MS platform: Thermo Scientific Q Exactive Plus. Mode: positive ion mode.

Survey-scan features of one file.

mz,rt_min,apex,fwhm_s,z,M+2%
686.8870,10.94,1.3e6,4,2,-
526.5310,10.94,1.0e6,6,-,-
653.6551,10.94,9.9e5,5,-,-
658.3638,10.94,7.7e5,7,2,-
678.3737,10.94,7.5e5,4,2,-
526.3303,10.94,7.0e5,6,-,-
653.4046,10.94,6.8e5,5,2,-
526.7320,10.94,6.8e5,5,-,-
354.2485,10.94,6.2e5,10,-,-
659.1526,10.94,5.2e5,4,2,-
531.5306,10.94,4.9e5,4,-,-
536.5293,10.95,2.1e6,4,-,-
629.3612,10.95,1.9e6,4,2,-
257.1533,10.95,1.7e6,4,-,-
543.3397,10.95,1.6e6,4,-,-
620.8480,10.95,6.9e5,5,2,-
514.0739,10.95,6.6e5,4,-,-
543.7409,10.95,5.6e5,3,-,-
513.8233,10.95,5.5e5,4,2,-
317.1496,10.95,5.4e5,4,-,-
550.3509,10.97,3.8e6,4,-,-
549.9497,10.97,3.5e6,4,-,-
589.3015,10.97,2.1e6,3,1,-
550.5515,10.97,2.0e6,3,-,-
546.7451,10.97,1.7e6,4,-,-
533.1240,10.97,1.5e6,4,1,-
539.9346,10.97,1.5e6,3,1,106
533.3248,10.97,1.5e6,4,-,-
536.7296,10.97,1.4e6,4,-,-
683.1795,10.97,1.4e6,3,2,-
536.3284,10.97,1.4e6,3,-,-
546.9457,10.97,1.4e6,4,-,-
546.5445,10.97,1.4e6,3,-,-
540.1352,10.97,1.3e6,3,-,-
535.3361,10.97,1.2e6,5,-,-
532.9233,10.97,1.2e6,4,-,-
543.5406,10.97,1.1e6,4,-,-
682.9288,10.97,1.0e6,4,2,-
539.7340,10.97,9.8e5,4,1,-
535.1355,10.97,9.5e5,6,-,-
550.7522,10.97,9.5e5,3,-,-
543.1393,10.97,9.3e5,3,-,-
535.5369,10.97,8.5e5,5,-,-
670.4100,10.97,7.8e5,4,1,-
533.5255,10.97,7.4e5,4,-,-
547.1464,10.97,7.4e5,4,-,-
674.6665,10.97,7.2e5,3,-,-
540.3358,10.97,7.0e5,3,-,-
664.4110,10.97,6.9e5,6,2,-
664.6613,10.97,6.9e5,5,2,-
678.9225,10.97,6.8e5,3,2,-
666.1529,10.97,6.2e5,3,-,-
536.9304,10.97,5.8e5,4,-,-
678.6723,10.97,5.7e5,3,2,-
537.3531,10.97,5.2e5,3,-,-
537.1306,10.97,5.0e5,5,-,-
717.4130,10.98,3.3e6,4,2,-
484.2868,10.98,1.2e6,5,3,-
708.9000,10.98,1.0e6,4,2,-
680.3767,10.98,6.1e5,6,2,-
472.9360,10.98,5.5e5,4,3,-
559.1563,10.99,3.5e6,3,-,-
558.7551,10.99,2.9e6,3,-,-
559.3569,10.99,2.0e6,3,-,-
545.3343,10.99,1.8e6,3,-,-
555.5505,10.99,1.7e6,3,-,-
548.7399,10.99,1.5e6,3,1,-
552.1448,10.99,1.4e6,3,-,-
545.1335,10.99,1.4e6,3,-,-
542.1297,10.99,1.3e6,3,-,-
541.7281,10.99,1.2e6,3,1,-
555.3497,10.99,1.2e6,3,-,-
555.7513,10.99,1.2e6,4,-,-
552.3456,10.99,1.1e6,3,-,-
545.5351,10.99,1.1e6,3,-,-
551.9442,10.99,1.1e6,3,-,-
694.1860,10.99,1.0e6,3,2,-
548.9402,10.99,1.0e6,3,-,-
440.2609,10.99,9.5e5,4,3,-
548.5391,10.99,9.0e5,3,-,-
544.3423,10.99,8.6e5,5,-,-
555.9525,10.99,7.9e5,4,-,-
559.5577,10.99,7.8e5,4,-,-
552.5460,10.99,7.5e5,3,-,-
542.3307,10.99,7.3e5,3,-,-
545.7356,10.99,7.3e5,4,-,-
693.9350,10.99,6.8e5,3,2,-
525.0804,10.99,6.5e5,3,-,-
700.3866,10.99,6.1e5,4,2,-
549.1411,10.99,6.0e5,3,-,-
677.1595,10.99,5.7e5,3,-,-
675.6679,10.99,5.4e5,5,-,-
681.4157,10.99,4.9e5,3,1,-
544.1412,11.01,1.4e6,5,-,-
543.9406,11.01,9.6e5,6,-,-
651.8746,11.01,8.8e5,5,2,-
524.8295,11.01,5.7e5,4,-,-
642.8608,11.01,5.3e5,5,-,-
567.7610,11.02,3.8e6,3,-,-
567.9615,11.02,2.9e6,3,-,-
550.2852,11.02,2.7e6,3,1,-
567.5603,11.02,2.7e6,4,-,-
554.1399,11.02,1.9e6,3,1,15
564.3558,11.02,1.7e6,3,-,-
550.7343,11.02,1.7e6,3,-,-
568.1623,11.02,1.6e6,4,-,-
560.9505,11.02,1.5e6,3,-,-
564.5564,11.02,1.5e6,3,-,-
554.3402,11.02,1.4e6,3,-,-
557.5454,11.02,1.4e6,3,1,105
553.9390,11.02,1.3e6,3,-,-
550.5335,11.02,1.3e6,3,-,-
550.9350,11.02,1.2e6,3,-,-
557.7459,11.02,1.1e6,3,-,-
564.1553,11.02,1.1e6,3,-,-
560.7497,11.02,1.1e6,3,-,-
561.1511,11.02,1.0e6,3,-,-
557.3447,11.02,9.3e5,3,-,-
554.5414,11.02,9.0e5,3,-,-
705.1927,11.02,8.8e5,3,2,-
551.1356,11.02,7.3e5,4,-,-
568.3626,11.02,7.2e5,3,-,-
564.7569,11.02,6.8e5,3,-,-
561.3519,11.02,6.8e5,4,-,-
557.9465,11.02,6.4e5,3,-,-
704.9418,11.02,6.0e5,4,2,-
498.9623,11.03,3.4e6,3,3,-
739.4260,11.03,2.6e6,4,2,-
552.9464,11.03,1.3e6,4,-,-
202.2164,11.03,1.1e6,3,-,-
487.6114,11.03,9.8e5,3,3,-
552.7459,11.03,9.4e5,5,-,-
553.1474,11.03,8.8e5,5,-,-
493.2868,11.03,8.7e5,3,3,-
481.9357,11.03,8.4e5,3,3,-
730.9130,11.03,8.4e5,3,2,-
535.9202,11.03,6.5e5,3,-,-
535.8359,11.03,6.4e5,5,-,-
536.0871,11.03,5.8e5,4,-,-
549.5412,11.03,5.8e5,4,-,-
722.3997,11.03,4.9e5,4,2,-
576.7667,11.05,3.4e6,3,-,-
576.3656,11.05,3.2e6,3,-,-
576.9673,11.05,2.1e6,3,-,-
573.1610,11.05,1.8e6,3,-,-
566.3505,11.05,1.5e6,3,-,-
572.9601,11.05,1.4e6,3,-,-
562.9450,11.05,1.4e6,3,-,-
563.1458,11.05,1.3e6,3,-,-
559.7403,11.05,1.3e6,3,-,-
454.9362,11.05,1.2e6,5,3,-
573.3618,11.05,1.2e6,3,-,-
562.7442,11.05,1.2e6,3,-,-
569.7558,11.05,1.2e6,3,-,-
566.5511,11.05,1.2e6,3,-,-
559.3389,11.05,1.0e6,3,-,-
569.9565,11.05,1.0e6,3,-,-
577.1681,11.05,9.9e5,3,-,-
566.1497,11.05,9.9e5,3,-,-
561.5514,11.05,8.7e5,5,-,-
569.5550,11.05,8.4e5,3,-,-
303.0862,11.05,8.3e5,4,-,-
716.1991,11.05,7.9e5,3,-,-
559.9413,11.05,7.8e5,3,-,-
566.7514,11.05,7.4e5,3,-,-
563.3469,11.05,7.4e5,4,-,-
573.5623,11.05,7.3e5,3,-,-
702.3898,11.05,6.6e5,10,2,-
570.1568,11.05,6.6e5,3,-,-
715.9481,11.05,5.2e5,3,2,-
561.7520,11.06,1.3e6,4,-,-
561.9531,11.06,7.7e5,5,-,-
548.1305,11.06,5.5e5,4,-,-
585.3714,11.07,4.3e6,3,-,-
585.5719,11.07,3.5e6,3,-,-
585.1708,11.07,2.6e6,4,-,-
585.7728,11.07,1.8e6,3,-,-
571.7501,11.07,1.5e6,4,1,25
581.9660,11.07,1.4e6,4,-,-
578.5607,11.07,1.3e6,3,-,-
568.3448,11.07,1.3e6,4,-,-
442.3160,11.07,1.3e6,4,-,-
571.9508,11.07,1.3e6,3,-,-
575.1555,11.07,1.2e6,4,-,-
568.5456,11.07,1.2e6,3,-,-
575.3562,11.07,1.1e6,3,-,-
578.7617,11.07,1.1e6,4,-,-
582.1671,11.07,1.1e6,3,-,-
581.7649,11.07,1.1e6,4,-,-
389.2682,11.07,1.0e6,5,-,-
568.1440,11.07,9.3e5,3,-,-
571.5488,11.07,9.0e5,4,-,-
496.6110,11.07,9.0e5,4,3,-
574.9546,11.07,8.9e5,4,-,-
585.9735,11.07,8.9e5,3,-,-
578.3595,11.07,8.1e5,4,-,-
582.3673,11.07,7.9e5,3,-,-
572.1518,11.07,7.8e5,4,-,-
575.5568,11.07,5.9e5,3,-,-
568.7465,11.07,5.8e5,4,-,-
546.8423,11.07,5.6e5,6,2,-
727.2057,11.07,5.6e5,3,-,-
547.0933,11.07,5.3e5,4,-,-
578.9623,11.07,4.9e5,4,-,-
513.6376,11.09,4.1e6,4,3,-
761.4392,11.09,1.9e6,5,2,-
570.5571,11.09,1.5e6,5,-,-
502.2866,11.09,1.2e6,4,3,-
507.9622,11.09,1.1e6,4,3,-
570.7580,11.09,1.1e6,4,-,-
570.3564,11.09,1.0e6,6,-,-
553.5304,11.09,6.9e5,3,-,-
752.9262,11.09,6.0e5,4,2,-
557.1365,11.09,5.4e5,3,-,-
567.1523,11.09,5.1e5,4,-,-
570.9598,11.09,4.9e5,5,-,-
593.9759,11.10,4.2e6,3,3,-
589.3015,11.10,3.8e6,6,1,-
594.5780,11.10,2.7e6,3,-,-
580.5555,11.10,2.0e6,3,1,-
577.1501,11.10,1.9e6,3,-,-
590.9721,11.10,1.9e6,3,-,-
469.6114,11.10,1.8e6,5,3,-
590.7713,11.10,1.8e6,3,-,-
580.7561,11.10,1.7e6,3,-,-
590.5701,11.10,1.6e6,4,-,-
587.3660,11.10,1.6e6,4,-,-
583.9610,11.10,1.5e6,3,1,-
580.3543,11.10,1.4e6,4,1,-
584.1617,11.10,1.4e6,3,-,-
576.9488,11.10,1.4e6,3,1,-
579.1616,11.10,1.3e6,4,-,-
591.1726,11.10,1.2e6,3,-,-
577.3508,11.10,1.2e6,3,-,-
583.7596,11.10,1.2e6,4,-,-
587.5670,11.10,1.1e6,4,-,-
580.9566,11.10,1.1e6,4,-,-
594.7792,11.10,1.0e6,3,-,-
558.1003,11.10,9.8e5,3,-,-
587.7673,11.10,9.6e5,3,-,-
738.2124,11.10,9.5e5,3,-,-
584.3622,11.10,9.2e5,3,-,-
458.2606,11.10,7.8e5,5,3,-
244.1907,11.10,7.8e5,4,-,-
724.4028,11.10,7.7e5,5,2,-
558.3489,11.10,7.4e5,6,-,-
226.1801,11.10,7.3e5,4,-,-
577.5521,11.10,7.0e5,4,-,-
560.3420,11.10,6.6e5,6,-,-
466.1969,11.10,5.8e5,3,-,-
738.4622,11.10,5.6e5,3,-,-
557.8497,11.10,5.3e5,3,-,-
603.1825,11.11,4.5e6,4,-,-
834.6082,11.11,3.6e6,3,1,-
603.3833,11.11,3.3e6,3,-,-
799.5708,11.11,2.7e6,3,1,-
599.5765,11.11,2.7e6,3,-,-
599.7773,11.11,2.5e6,3,-,-
589.3608,11.11,2.5e6,2,1,-
592.7662,11.11,2.4e6,3,-,-
599.3759,11.11,2.2e6,3,-,-
468.3314,11.11,2.2e6,3,-,-
585.9549,11.11,2.2e6,2,-,-
695.4003,11.11,2.0e6,3,2,-
579.3624,11.11,2.0e6,4,-,-
596.3719,11.11,2.0e6,3,1,71
592.5653,11.11,1.9e6,3,1,-
589.5616,11.11,1.8e6,4,-,-
586.1560,11.11,1.7e6,3,1,-
589.1599,11.11,1.6e6,3,1,-
579.5634,11.11,1.5e6,4,-,-
585.7534,11.11,1.3e6,2,1,-
603.5843,11.11,1.3e6,3,-,-
511.2858,11.11,1.2e6,4,3,-
596.5728,11.11,1.2e6,3,-,-
424.3053,11.11,1.1e6,4,-,-
431.2762,11.11,1.0e6,4,1,-
463.9362,11.11,8.8e5,5,3,-
90.8396,11.11,8.7e5,3,-,-
658.3630,11.11,8.5e5,6,2,-
565.7415,11.11,8.0e5,2,-,-
579.7646,11.11,7.7e5,4,-,-
572.5519,11.11,7.5e5,4,1,78
593.1675,11.11,7.5e5,2,-,-
337.2521,11.11,7.4e5,3,-,-
686.8872,11.11,7.2e5,3,2,-
565.5405,11.11,7.0e5,3,-,-
575.9569,11.11,6.7e5,5,-,-
562.3365,11.11,6.6e5,3,-,-
581.1569,11.11,6.5e5,3,-,-
584.5618,11.11,6.3e5,5,-,-
871.5000,11.11,5.8e5,3,-,-
452.5851,11.11,5.8e5,3,-,-
241.1950,11.11,5.7e5,4,-,-
562.5364,11.11,5.7e5,2,-,-
576.1591,11.11,5.6e5,2,-,-
569.1467,11.11,5.6e5,4,-,-
577.7519,11.11,5.4e5,5,-,-
568.9467,11.11,5.3e5,6,-,-
504.2403,11.11,5.0e5,4,-,-
602.7810,11.13,3.8e6,4,-,-
783.4523,11.13,2.5e6,4,2,-
522.6376,11.13,2.5e6,3,3,-
596.1716,11.13,2.3e6,3,1,91
592.9667,11.13,2.1e6,3,-,-
608.3818,11.13,1.9e6,3,-,-
516.9619,11.13,1.9e6,4,3,-
588.1675,11.13,1.9e6,4,-,-
588.3685,11.13,1.8e6,3,-,-
595.9705,11.13,1.8e6,2,-,-
608.5827,11.13,1.5e6,3,-,-
599.9782,11.13,1.4e6,4,-,-
587.9672,11.13,1.3e6,4,-,-
589.7620,11.13,1.1e6,6,-,-
586.3567,11.13,1.1e6,3,-,-
595.3152,11.13,1.0e6,3,-,-
574.3458,11.13,8.7e5,2,-,-
589.9626,11.13,8.7e5,3,-,-
774.9396,11.13,8.7e5,3,-,-
586.5578,11.13,8.0e5,3,-,-
746.4158,11.13,7.9e5,5,2,-
568.8562,11.13,7.9e5,2,-,-
680.3763,11.13,7.6e5,5,-,-
593.3675,11.13,7.4e5,4,-,-
584.7627,11.13,7.4e5,4,-,-
588.5702,11.13,7.1e5,3,-,-
574.7472,11.13,6.7e5,3,-,-
571.3436,11.13,6.0e5,3,-,-
595.3624,11.13,5.8e5,6,-,-
371.2578,11.13,5.7e5,6,-,-
730.7008,11.13,5.4e5,3,-,-
611.9878,11.14,3.7e6,3,-,-
611.5866,11.14,2.8e6,3,-,-
290.2689,11.14,2.7e6,3,1,-
612.1885,11.14,2.4e6,3,-,-
484.2868,11.14,1.8e6,5,3,-
601.5712,11.14,1.6e6,3,-,-
604.9767,11.14,1.5e6,3,1,76
605.1770,11.14,1.5e6,3,1,65
594.7601,11.14,1.5e6,3,-,-
596.9726,11.14,1.4e6,4,-,-
594.9611,11.14,1.3e6,3,-,-
597.9651,11.14,1.3e6,3,1,-
608.1814,11.14,1.2e6,3,-,-
596.7722,11.14,1.2e6,4,-,-
601.7718,11.14,1.2e6,3,-,-
604.7757,11.14,1.0e6,3,-,-
601.3708,11.14,9.5e5,3,1,-
595.1621,11.14,8.7e5,4,-,-
608.7831,11.14,7.7e5,3,-,-
598.5674,11.14,7.1e5,3,-,-
478.6113,11.14,7.0e5,6,3,-
498.6395,11.14,5.5e5,3,-,-
583.3516,11.14,5.0e5,3,-,-
620.5923,11.15,3.1e6,3,-,-
620.7929,11.15,2.7e6,4,-,-
620.3917,11.15,1.8e6,4,-,-
531.6374,11.15,1.7e6,4,3,-
537.3127,11.15,1.5e6,4,3,-
620.9940,11.15,1.4e6,3,-,-
525.9617,11.15,1.3e6,4,3,-
605.5772,11.15,1.2e6,4,-,-
617.1872,11.15,1.1e6,4,-,-
603.7661,11.15,1.1e6,3,-,-
617.3880,11.15,1.1e6,3,-,-
603.5646,11.15,1.1e6,2,-,-
613.7816,11.15,1.0e6,2,-,-
805.4655,11.15,1.0e6,4,2,-
606.7695,11.15,9.5e5,4,1,-
610.3762,11.15,9.0e5,4,-,-
472.9361,11.15,8.6e5,4,3,-
613.9820,11.15,8.4e5,2,1,91
610.5771,11.15,7.9e5,2,-,-
613.5806,11.15,7.8e5,5,-,-
520.1660,11.15,7.3e5,2,-,-
520.3335,11.15,7.3e5,3,-,-
605.7778,11.17,1.1e6,4,-,-
615.7759,11.17,1.0e6,3,-,-
898.5699,11.17,9.3e5,4,1,-
619.3822,11.17,6.8e5,3,-,-
616.9862,11.17,6.2e5,3,-,-
629.3976,11.18,2.4e6,3,-,-
629.5981,11.18,2.1e6,3,-,-
629.1968,11.18,1.7e6,3,-,-
629.7991,11.18,1.3e6,3,-,-
614.5831,11.18,1.2e6,4,-,-
527.5035,11.18,1.1e6,3,-,-
357.2787,11.18,1.1e6,3,-,-
619.1817,11.18,9.0e5,3,-,-
626.1927,11.18,8.6e5,3,-,-
614.7839,11.18,8.6e5,4,-,-
614.3824,11.18,8.6e5,4,-,-
625.9922,11.18,8.4e5,3,-,-
527.3365,11.18,8.4e5,3,3,-
493.2869,11.18,8.3e5,5,3,-
612.5709,11.18,7.9e5,3,-,-
612.3700,11.18,7.8e5,3,-,-
622.5870,11.18,7.4e5,3,-,-
255.1127,11.18,6.7e5,4,-,-
615.5749,11.18,6.6e5,3,1,-
